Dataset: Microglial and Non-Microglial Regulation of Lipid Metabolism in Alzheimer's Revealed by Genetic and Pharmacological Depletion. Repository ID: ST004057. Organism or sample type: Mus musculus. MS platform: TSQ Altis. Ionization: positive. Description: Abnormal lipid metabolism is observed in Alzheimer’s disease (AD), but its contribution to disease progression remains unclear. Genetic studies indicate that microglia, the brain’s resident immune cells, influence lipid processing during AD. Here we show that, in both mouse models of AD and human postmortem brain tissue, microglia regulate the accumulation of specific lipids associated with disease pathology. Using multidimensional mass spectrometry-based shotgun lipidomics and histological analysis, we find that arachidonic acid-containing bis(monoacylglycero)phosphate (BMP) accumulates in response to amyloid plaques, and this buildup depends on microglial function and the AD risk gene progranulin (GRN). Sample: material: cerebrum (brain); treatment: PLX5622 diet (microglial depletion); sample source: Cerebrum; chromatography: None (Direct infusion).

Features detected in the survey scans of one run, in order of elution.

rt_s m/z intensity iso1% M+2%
4 904.2 2.9e5 - -
4 564.3 2.2e5 - -
5 510.8 2.4e5 - -
6 664.3 2.1e5 - -
8 594.9 3.2e5 - -
8 619.1 2.8e5 - -
8 666.6 2.5e5 - -
8 642.1 1.9e5 - -
10 943.6 3.3e5 - -
10 720.0 2.8e5 - -
10 893.0 2.6e5 - -
10 644.6 1.6e5 - -
11 968.9 3.2e5 - -
11 874.2 3.0e5 - -
11 707.8 2.8e5 - -
11 984.8 2.7e5 - -
11 996.0 2.5e5 - -
11 649.0 2.3e5 - -
11 582.0 2.0e5 - -
12 905.4 3.3e5 - -
13 974.6 2.4e5 - -
13 583.8 2.0e5 - -
14 575.7 2.0e5 - -
15 617.7 3.3e5 - -
15 609.2 3.2e5 - -
15 639.5 2.5e5 - -
15 876.1 2.1e5 - -
16 927.5 2.6e5 - -
16 918.1 2.5e5 - -
16 664.6 2.2e5 - -
16 636.1 1.8e5 - -
17 596.3 3.1e5 - -
17 659.8 3.0e5 - -
17 574.3 3.0e5 - -
18 883.4 2.7e5 - -
18 987.8 2.6e5 - -
18 959.0 2.5e5 - -
18 543.5 2.4e5 - -
18 971.9 2.2e5 - -
18 992.1 2.2e5 - -
